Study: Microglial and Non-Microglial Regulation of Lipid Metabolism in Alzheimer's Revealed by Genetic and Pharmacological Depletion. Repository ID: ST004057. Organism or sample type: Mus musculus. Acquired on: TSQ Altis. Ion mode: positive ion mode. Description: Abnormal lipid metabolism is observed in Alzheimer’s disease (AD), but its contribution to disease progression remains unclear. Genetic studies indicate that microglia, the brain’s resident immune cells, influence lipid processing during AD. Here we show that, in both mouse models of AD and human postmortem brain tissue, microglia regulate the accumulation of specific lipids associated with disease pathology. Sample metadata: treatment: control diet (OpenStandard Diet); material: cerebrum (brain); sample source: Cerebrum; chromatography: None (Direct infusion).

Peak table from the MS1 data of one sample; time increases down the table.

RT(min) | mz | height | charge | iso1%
0.67 | 895.3 | 3.3e5 | - | -
0.67 | 717.8 | 3.0e5 | - | -
0.67 | 677.9 | 2.9e5 | - | -
0.70 | 867.7 | 3.7e5 | - | -
0.70 | 721.3 | 3.6e5 | - | -
0.70 | 883.6 | 3.2e5 | - | -
0.72 | 904.7 | 3.6e5 | - | -
0.72 | 677.1 | 3.3e5 | - | -
0.72 | 575.0 | 2.9e5 | - | -
0.73 | 623.1 | 3.5e5 | - | -
0.75 | 595.7 | 3.0e5 | - | -
0.77 | 730.0 | 5.7e5 | - | -
0.77 | 729.4 | 3.7e5 | - | -
0.78 | 895.7 | 3.2e5 | - | -
0.78 | 672.1 | 3.0e5 | - | -
0.78 | 898.9 | 3.0e5 | - | -
0.80 | 598.7 | 3.5e5 | - | -
0.82 | 984.6 | 3.7e5 | - | -
0.82 | 578.9 | 3.2e5 | - | -
0.83 | 750.1 | 6.0e5 | - | -
0.85 | 883.4 | 3.0e5 | - | -
0.85 | 721.0 | 3.0e5 | - | -
0.89 | 731.2 | 4.9e5 | - | -
0.89 | 600.8 | 3.5e5 | - | -
0.89 | 878.2 | 3.4e5 | - | -
0.89 | 890.7 | 3.4e5 | - | -
0.89 | 615.4 | 3.2e5 | - | -
0.89 | 918.2 | 3.1e5 | - | -
0.90 | 599.4 | 4.6e5 | - | -
0.90 | 572.9 | 3.2e5 | - | -
0.90 | 536.3 | 3.1e5 | - | -
0.90 | 872.8 | 3.1e5 | - | -
0.90 | 667.1 | 2.9e5 | - | -
0.90 | 565.0 | 2.8e5 | - | -
0.92 | 730.6 | 5.9e5 | - | -
0.92 | 603.7 | 2.9e5 | - | -
0.94 | 933.5 | 3.3e5 | - | -
0.94 | 619.4 | 2.9e5 | - | -
0.95 | 827.0 | 3.9e5 | - | -
0.95 | 868.8 | 3.2e5 | - | -
0.95 | 970.3 | 3.0e5 | - | -
0.95 | 932.5 | 3.0e5 | - | -
0.95 | 945.7 | 2.9e5 | - | -
0.97 | 535.3 | 4.8e5 | - | -
0.97 | 858.8 | 3.5e5 | - | -
0.97 | 715.4 | 2.9e5 | - | -
0.99 | 777.9 | 5.9e5 | - | -
0.99 | 885.6 | 4.5e5 | - | -
1.00 | 745.6 | 5.2e5 | - | -
1.00 | 826.2 | 5.1e5 | - | -
1.00 | 907.4 | 2.8e5 | - | -
5.02 | 924.4 | 3.0e5 | - | -
5.04 | 882.6 | 4.3e5 | - | -
5.04 | 896.7 | 4.0e5 | - | -
5.05 | 888.3 | 3.6e5 | - | -
5.05 | 917.6 | 3.0e5 | - | -
5.05 | 958.6 | 3.0e5 | - | -
5.05 | 687.7 | 2.9e5 | - | -
5.05 | 941.5 | 2.9e5 | 1 | 95
5.05 | 930.2 | 2.8e5 | - | -
5.06 | 871.1 | 3.6e5 | - | -
5.06 | 623.1 | 3.5e5 | - | -
5.06 | 867.3 | 2.9e5 | - | -
5.06 | 977.3 | 2.9e5 | - | -
5.08 | 858.6 | 3.9e5 | - | -
5.08 | 934.4 | 3.4e5 | - | -
5.08 | 876.1 | 2.8e5 | - | -
5.09 | 829.6 | 5.4e5 | - | -
5.09 | 895.3 | 3.6e5 | - | -
5.09 | 926.6 | 3.3e5 | 1 | 92
5.09 | 957.7 | 3.0e5 | - | -
5.09 | 996.0 | 3.0e5 | - | -
5.10 | 822.2 | 7.6e5 | - | -
5.10 | 707.1 | 3.2e5 | - | -
5.12 | 748.7 | 8.4e5 | - | -
5.12 | 730.0 | 4.1e5 | - | -
5.12 | 906.7 | 3.0e5 | - | -
5.13 | 728.5 | 3.0e5 | - | -
5.13 | 974.4 | 3.0e5 | - | -
5.13 | 921.5 | 2.9e5 | - | -
5.13 | 956.7 | 2.9e5 | - | -
5.14 | 903.6 | 3.4e5 | - | -
5.14 | 887.6 | 3.3e5 | - | -
5.14 | 908.4 | 3.0e5 | 1 | 88
5.16 | 751.7 | 5.2e5 | - | -
5.16 | 922.6 | 3.1e5 | - | -
5.17 | 601.0 | 3.6e5 | - | -
5.17 | 733.7 | 3.4e5 | - | -
5.17 | 895.9 | 3.1e5 | - | -
5.17 | 944.7 | 2.9e5 | - | -
5.17 | 651.7 | 2.9e5 | - | -
5.18 | 898.4 | 3.9e5 | - | -
5.18 | 864.2 | 3.4e5 | - | -
5.20 | 868.6 | 4.5e5 | - | -
5.20 | 916.6 | 3.4e5 | - | -
5.20 | 920.6 | 3.3e5 | - | -
5.20 | 858.3 | 3.0e5 | - | -
5.20 | 648.6 | 2.9e5 | - | -
5.21 | 674.7 | 8.6e5 | - | -
5.21 | 866.2 | 3.6e5 | - | -
